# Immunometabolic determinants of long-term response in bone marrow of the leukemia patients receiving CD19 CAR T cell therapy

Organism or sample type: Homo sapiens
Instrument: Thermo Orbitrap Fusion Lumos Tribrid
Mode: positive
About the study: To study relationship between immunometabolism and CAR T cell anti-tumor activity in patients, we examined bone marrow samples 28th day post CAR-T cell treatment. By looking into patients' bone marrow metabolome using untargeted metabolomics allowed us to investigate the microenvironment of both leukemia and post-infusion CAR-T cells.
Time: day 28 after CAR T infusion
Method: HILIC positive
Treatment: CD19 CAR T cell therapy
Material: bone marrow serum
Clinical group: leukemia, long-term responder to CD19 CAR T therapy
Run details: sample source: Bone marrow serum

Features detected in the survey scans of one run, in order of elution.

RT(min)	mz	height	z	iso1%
8.00	147.0764	6.9e5	-	-
8.00	118.0862	6.2e5	-	-
8.00	169.0583	1.6e5	-	-
8.02	114.0661	6.4e5	-	-
8.02	398.1001	2.6e5	-	-
8.02	233.9994	2.4e5	-	-
8.03	133.0737	7.9e5	-	-
8.03	287.0705	7.1e5	-	-
8.03	440.1218	2.1e5	-	-
8.03	369.0732	1.9e5	-	-
8.03	387.0508	1.7e5	-	-
8.04	329.0922	1.4e6	-	-
8.04	210.0849	1.1e6	1	8
8.04	307.1104	1.1e6	-	-
8.04	146.0924	9.2e5	-	-
8.04	263.1463	6.1e5	-	-
8.04	285.1284	5.3e5	-	-
8.04	258.0439	4.2e5	-	-
8.04	482.1436	2.2e5	-	-
8.04	460.1615	2.1e5	-	-
8.04	170.0325	2.1e5	-	-
8.04	171.0764	1.8e5	-	-
8.04	438.1801	1.5e5	-	-
8.06	80.1310	1.2e6	-	-
8.06	232.0670	2.2e5	-	-
8.07	124.0869	5.4e5	-	-
8.07	399.2507	3.7e5	-	-
8.07	132.1019	2.8e5	-	-
8.08	126.1365	1.8e6	-	-
8.09	172.1332	6.0e5	1	9
8.09	140.0019	5.8e5	-	-
8.09	80.9478	2.6e5	-	-
8.09	143.1179	1.7e5	-	-
8.09	244.9542	1.7e5	-	-
8.10	351.0015	2.0e5	-	-
8.10	344.9846	1.7e5	-	-
8.10	170.1003	1.6e5	-	-
8.11	128.9535	5.4e5	-	-
8.12	149.0960	2.4e5	-	-
8.12	158.9640	1.6e5	-	-
8.13	225.2075	7.7e5	-	-
8.13	124.0869	5.8e5	-	-
8.13	173.0785	5.3e5	-	-
8.13	650.2292	4.4e5	1	28
8.13	156.1019	3.8e5	-	-
8.13	262.9817	3.4e5	1	13
8.13	655.1846	1.7e5	1	31
8.13	187.9988	1.6e5	-	-
8.13	302.9397	1.6e5	-	-
8.14	125.1073	8.8e5	-	-
8.15	643.3800	1.8e5	1	40
8.15	414.3005	1.7e5	1	36
8.16	74.0964	1.1e6	-	-
8.17	219.0717	1.3e6	1	8
8.17	106.0862	6.7e5	-	-
8.17	278.1387	3.9e5	1	21
8.17	328.0357	1.8e5	-	-
8.18	162.0250	3.8e5	-	-
8.18	360.1120	3.2e5	-	-
8.18	246.0326	3.1e5	-	-
8.18	265.1772	2.7e5	-	-
8.18	363.0283	2.4e5	-	-
8.18	387.0727	1.7e5	-	-
8.19	118.0862	7.1e5	-	-
8.19	446.1099	5.2e5	-	-
8.19	303.0655	2.5e5	-	-
8.20	140.0430	7.9e5	-	-
8.20	269.1245	2.7e5	-	-
8.20	122.0811	2.6e5	-	-
8.20	291.1066	1.8e5	-	-
8.20	171.1128	1.8e5	-	-
8.21	117.0659	1.7e5	-	-
8.22	314.0701	1.2e6	1	9
8.22	323.0704	6.6e5	-	-
8.22	455.1102	6.6e5	1	17
8.22	464.1102	4.7e5	1	16
8.22	420.1467	3.7e5	-	-
8.22	101.0709	3.1e5	-	-
8.22	442.1287	3.1e5	-	-
8.22	279.1063	2.9e5	-	-
8.22	433.1284	2.9e5	-	-
8.22	107.0603	2.7e5	-	-
8.22	473.1107	2.5e5	-	-
8.22	429.1472	2.4e5	-	-
8.22	301.0888	1.8e5	-	-
8.22	316.1756	1.7e5	-	-
8.22	120.0694	2.1e5	-	-
8.24	124.0869	5.1e5	-	-
8.24	116.0706	3.6e5	-	-
8.24	182.1152	1.7e5	-	-
8.26	365.1054	1.3e6	1	12
8.26	134.0811	6.7e5	-	-
8.26	104.0706	3.5e5	-	-
8.26	174.0873	2.6e5	-	-
8.26	367.1498	2.2e5	-	-
8.26	221.9882	1.6e5	-	-
8.26	406.1321	1.5e5	-	-
8.27	90.0549	1.3e6	1	3
8.28	140.0019	6.8e5	-	-
8.29	120.0031	9.6e5	-	-
8.29	500.2715	2.5e5	1	25
8.30	217.1296	1.6e6	1	7
8.30	247.1667	5.7e5	-	-
8.30	102.0372	2.2e5	-	-
8.30	266.1599	2.1e5	-	-
8.30	170.0246	1.9e5	-	-
8.31	304.1757	3.3e5	1	21
8.31	224.0143	1.8e5	-	-
8.32	120.0032	1.6e6	-	-
8.32	118.0862	1.2e6	1	5
8.32	132.0767	1.0e6	-	-
8.32	76.0393	1.0e6	-	-
8.32	106.0862	7.5e5	-	-
8.32	295.1291	6.3e5	1	20
8.32	122.0811	3.6e5	-	-
8.32	317.1108	2.1e5	-	-
8.32	250.1779	2.0e5	-	-
8.32	156.0767	1.9e5	-	-
8.32	339.0927	1.7e5	-	-
8.32	354.0148	1.7e5	-	-
8.32	252.1573	1.7e5	-	-
8.32	127.0501	1.6e5	-	-
8.33	190.9927	1.3e6	1	7
8.33	302.9694	5.4e5	-	-
8.33	212.9746	4.9e5	-	-
8.33	201.0304	4.4e5	-	-
8.33	179.0485	3.5e5	1	12
8.33	259.0926	3.2e5	-	-
8.33	259.0053	2.9e5	-	-
8.33	281.0484	2.8e5	-	-
8.33	266.1728	2.8e5	-	-
8.33	229.0796	2.5e5	-	-
8.33	408.3086	2.2e5	1	24
8.33	324.9513	2.0e5	-	-
8.33	332.0329	1.8e5	-	-
8.33	142.0475	1.8e5	-	-
8.33	310.2355	1.6e5	-	-
8.33	299.0204	1.6e5	-	-
8.34	87.0440	2.6e5	-	-
8.35	283.0836	1.0e6	1	8
8.35	166.0862	2.2e5	-	-
8.35	220.1069	2.1e5	-	-
8.35	168.0994	2.0e5	-	-
8.35	198.1349	1.8e5	-	-
8.36	261.1017	6.2e5	-	-
8.36	244.0752	5.2e5	-	-
8.36	202.0063	2.3e5	-	-
8.36	284.0095	2.3e5	-	-
8.36	241.0234	1.7e5	-	-
8.37	314.0849	5.9e5	1	11
8.37	274.0923	5.0e5	-	-
8.37	336.0668	3.0e5	1	14
8.37	176.1282	2.1e5	-	-
8.38	261.1447	9.1e5	-	-
8.38	283.1266	3.0e5	-	-
8.39	80.1310	1.1e6	-	-
8.39	414.3005	5.8e5	1	27
8.39	139.1230	3.2e5	-	-
8.39	305.1087	2.3e5	-	-
8.40	186.9954	1.1e6	1	5
8.40	124.0869	6.1e5	-	-
8.40	158.0125	1.7e5	-	-
8.41	248.0506	7.4e5	1	9
8.41	268.9985	4.3e5	-	-
8.41	270.0325	2.6e5	-	-
8.41	533.2548	1.7e5	-	-
8.42	140.0019	9.0e5	1	5
8.42	180.9785	2.7e5	-	-
8.42	80.9478	1.9e5	-	-
8.43	118.1226	3.6e5	-	-
8.43	128.9535	3.3e5	-	-
8.43	262.9817	2.6e5	-	-
8.43	120.0807	2.3e5	-	-
8.43	278.0806	2.0e5	-	-
8.43	220.1333	2.0e5	-	-
8.44	74.0964	1.2e6	-	-
8.44	125.1073	9.5e5	-	-
8.44	325.0773	5.9e5	-	-
8.44	181.0285	5.3e5	1	8
8.44	191.1027	4.5e5	-	-
8.44	303.0954	2.9e5	-	-
8.44	235.0667	2.3e5	-	-
8.44	213.0846	2.3e5	-	-
8.44	202.1802	1.9e5	-	-
8.44	347.0591	1.8e5	-	-
8.45	241.0674	1.9e5	-	-
8.45	158.1539	1.8e5	-	-
8.45	200.0230	1.7e5	-	-
8.46	219.0853	8.4e5	-	-
8.46	196.0015	5.1e5	-	-
8.46	532.2515	4.5e5	-	-
8.46	210.0172	3.1e5	-	-
8.46	311.1327	2.5e5	-	-
8.46	289.1508	1.9e5	-	-
8.47	110.0712	1.5e6	-	-
8.47	188.0352	7.7e5	-	-
8.47	152.0376	6.1e5	-	-
8.47	101.0708	5.3e5	-	-
8.47	227.1005	2.1e5	-	-
8.47	173.0921	1.9e5	-	-
8.47	205.1183	1.6e5	-	-
8.48	221.0186	1.8e6	-	-
8.48	453.1615	1.7e6	1	25
8.48	166.0532	1.5e6	-	-
8.48	296.0661	1.1e6	-	-
8.48	180.0768	9.0e5	1	10
8.48	537.1943	5.8e5	-	-
8.48	95.0603	5.7e5	-	-
8.48	264.1190	5.5e5	-	-
8.48	179.0927	4.4e5	-	-
8.48	86.0964	3.3e5	-	-
8.48	152.0818	2.9e5	-	-
8.48	189.1235	2.5e5	-	-
8.48	198.1006	1.9e5	-	-
8.49	184.0733	1.1e6	-	-
8.49	129.0659	7.0e5	1	15
8.49	124.9997	4.5e5	-	-
8.49	336.0876	4.0e5	-	-
8.49	226.0842	2.5e5	-	-
8.49	98.9842	2.4e5	-	-
8.49	573.3143	2.4e5	-	-
8.50	102.0549	1.1e6	-	-
8.50	80.0495	7.8e5	-	-
8.50	293.1458	7.8e5	-	-
8.50	79.0416	4.4e5	-	-
8.50	85.0284	3.6e5	-	-
8.50	205.1296	2.3e5	-	-
8.50	112.0393	2.1e5	-	-
8.51	178.2874	2.5e5	-	-
8.51	477.1612	2.3e5	-	-
8.51	349.0653	1.9e5	-	-
8.51	171.0764	1.6e5	-	-
8.52	315.1276	1.6e6	1	11
8.52	331.0926	7.1e5	-	-
8.53	337.1095	1.6e6	1	11
8.53	106.0862	7.1e5	-	-
8.53	247.1289	4.4e5	-	-
8.53	353.0744	3.1e5	-	-
8.53	178.2898	2.2e5	-	-
8.53	170.0552	2.1e5	-	-
8.53	198.1349	1.7e5	-	-
8.53	269.1109	1.6e5	-	-
8.54	295.1290	5.3e5	1	22
8.54	185.0324	5.1e5	-	-
8.54	317.1110	3.1e5	-	-
8.54	505.1605	2.3e5	-	-
8.55	126.1365	1.3e6	1	8
8.55	212.1006	1.0e6	1	5
8.55	527.1422	8.2e5	1	22
8.55	190.1187	7.3e5	-	-
8.55	371.0471	2.4e5	-	-
8.55	157.1699	1.9e5	-	-
8.55	175.0826	1.9e5	-	-
8.55	220.1081	1.8e5	-	-
8.55	99.0553	1.8e5	-	-
8.56	118.0863	9.2e5	-	-
8.56	88.0393	7.3e5	-	-
8.56	366.1088	2.7e5	-	-
8.56	264.1192	2.6e5	-	-
8.56	132.0654	2.1e5	-	-
8.56	511.1743	2.1e5	-	-
8.57	129.0659	4.7e5	-	-
8.57	174.0873	2.2e5	-	-
8.57	196.0015	1.7e5	-	-
8.57	336.1919	1.7e5	-	-
8.57	337.1954	1.5e5	-	-
8.58	150.0137	1.3e6	-	-
8.58	104.9923	9.6e5	-	-
8.58	290.0662	2.1e5	-	-
8.58	364.0526	1.6e5	-	-
8.59	318.0649	6.3e5	-	-
8.59	277.0383	3.4e5	-	-
8.59	241.0234	1.7e5	-	-
8.60	290.1600	1.1e6	1	15
8.60	266.1729	2.1e5	-	-
8.61	126.1365	1.4e6	-	-
8.61	150.0761	3.8e5	-	-
8.62	80.1310	9.9e5	1	6
8.62	125.1073	8.4e5	1	9
8.62	87.0552	6.9e5	-	-
8.62	345.0756	9.3e5	1	9
8.62	106.0863	9.2e5	-	-
8.62	83.0604	8.9e5	-	-
8.62	124.0869	5.8e5	1	9
8.62	323.0939	3.1e5	-	-
8.62	203.0526	2.0e5	-	-
8.62	317.0770	1.8e5	-	-
8.63	331.0601	1.9e6	1	8
8.63	116.0342	7.4e5	-	-
8.63	279.1010	3.9e5	-	-
8.63	485.0951	3.6e5	-	-
8.63	309.0784	2.9e5	-	-
8.63	499.1110	2.6e5	-	-
8.63	325.0432	2.3e5	-	-
8.63	74.0236	2.3e5	-	-
8.63	301.0830	1.8e5	-	-
8.63	321.0340	1.7e5	-	-
8.64	87.0553	1.6e6	1	3
8.64	74.0964	1.1e6	-	-
8.64	303.0613	3.5e5	-	-
8.64	519.1404	2.7e5	-	-
8.64	343.0157	2.6e5	-	-
8.64	385.1289	2.3e5	-	-
8.64	354.0771	2.0e5	-	-
8.64	497.1586	1.9e5	-	-
8.65	213.9757	5.7e5	-	-
8.65	332.0953	4.3e5	-	-
8.65	310.1134	2.2e5	-	-
8.65	274.0923	1.7e5	-	-
8.66	177.0871	8.0e5	-	-
8.66	116.0706	5.6e5	1	13
8.66	170.0118	5.5e5	-	-
8.67	216.0633	9.0e5	-	-
8.67	238.0453	7.5e5	-	-
8.67	374.1024	6.4e5	1	11
8.67	260.0273	5.2e5	-	-
8.67	389.0717	2.3e5	-	-
8.68	214.0590	1.2e6	1	5
8.68	115.0866	6.3e5	-	-
8.68	70.0651	4.4e5	-	-
8.68	351.1988	4.2e5	-	-
8.68	199.0822	4.1e5	-	-
8.68	352.1205	3.2e5	-	-
8.68	181.0585	3.1e5	-	-
8.68	139.9879	3.0e5	-	-
8.68	114.0550	2.8e5	-	-
8.68	134.0812	2.2e5	-	-
8.68	141.0659	1.8e5	-	-
8.68	346.1036	1.8e5	-	-
8.68	133.0972	1.6e5	-	-
8.68	86.0601	1.6e5	-	-
8.69	229.1297	1.4e6	1	10
8.69	395.1627	1.0e6	1	16
8.69	417.1448	9.9e5	1	16
8.69	153.0635	8.5e5	-	-
8.69	251.1117	5.6e5	-	-
8.69	177.1000	3.2e5	-	-
8.69	389.1457	2.5e5	-	-
8.69	236.0410	1.7e5	-	-
8.69	166.0975	1.6e5	-	-
8.69	131.0816	1.5e5	-	-
8.70	150.0639	2.9e5	-	-
8.70	164.0918	1.7e5	-	-
8.71	264.1193	7.0e5	-	-
8.71	388.1182	2.3e5	-	-
8.72	217.1047	1.7e6	1	8
8.72	125.1073	1.0e6	-	-
8.72	83.0604	9.9e5	-	-
8.72	173.0785	6.8e5	-	-
8.72	532.2515	3.8e5	-	-
8.72	245.0996	2.0e5	-	-
8.73	247.1290	8.3e5	-	-
8.73	124.0869	7.1e5	-	-
8.73	118.1226	4.2e5	-	-
8.73	269.1110	2.1e5	-	-
8.74	191.0404	9.2e5	1	6
8.74	130.1590	2.6e5	-	-
8.75	74.0964	1.4e6	1	5
8.75	207.0976	3.0e5	-	-
8.76	186.9954	6.6e5	1	5
8.76	311.1240	6.3e5	1	10
8.76	262.1287	2.1e5	-	-
8.76	333.1058	1.9e5	-	-
8.77	180.9785	3.3e5	-	-
8.77	300.9603	1.7e5	-	-
8.78	276.1442	1.7e6	1	11
8.78	128.9535	2.1e5	-	-
8.79	104.9923	1.6e6	1	3
8.79	80.1310	9.3e5	-	-
8.79	83.0604	8.9e5	-	-
8.79	262.9817	3.1e5	-	-
8.79	268.9985	2.9e5	-	-
8.80	74.0964	1.2e6	-	-
8.80	280.9543	2.5e5	-	-
8.80	279.6862	1.7e5	-	-
8.81	106.0862	9.2e5	-	-
8.81	265.0853	2.1e5	-	-
8.82	189.0871	1.2e6	-	-
8.82	139.9879	4.7e5	-	-
8.82	315.0542	1.8e5	-	-
8.82	216.9849	1.6e5	-	-
8.83	147.0029	8.6e5	-	-
8.83	402.9603	3.6e5	-	-
8.83	271.0166	3.3e5	-	-
8.83	190.9928	2.3e5	-	-
8.83	198.1237	1.8e5	-	-
8.83	233.1134	1.8e5	-	-
8.83	380.9783	1.8e5	-	-
8.83	358.9963	1.6e5	-	-
8.83	292.9988	1.5e5	-	-
8.84	106.0862	9.7e5	-	-
8.84	118.0862	8.1e5	-	-
8.84	220.1081	1.8e5	-	-
8.85	296.2423	1.1e6	1	11
8.85	227.1141	5.6e5	-	-
8.85	288.1921	3.1e5	-	-
8.85	144.9822	2.5e5	-	-
8.85	168.9848	2.1e5	-	-
8.85	103.0130	2.0e5	-	-
8.85	286.1400	2.0e5	-	-
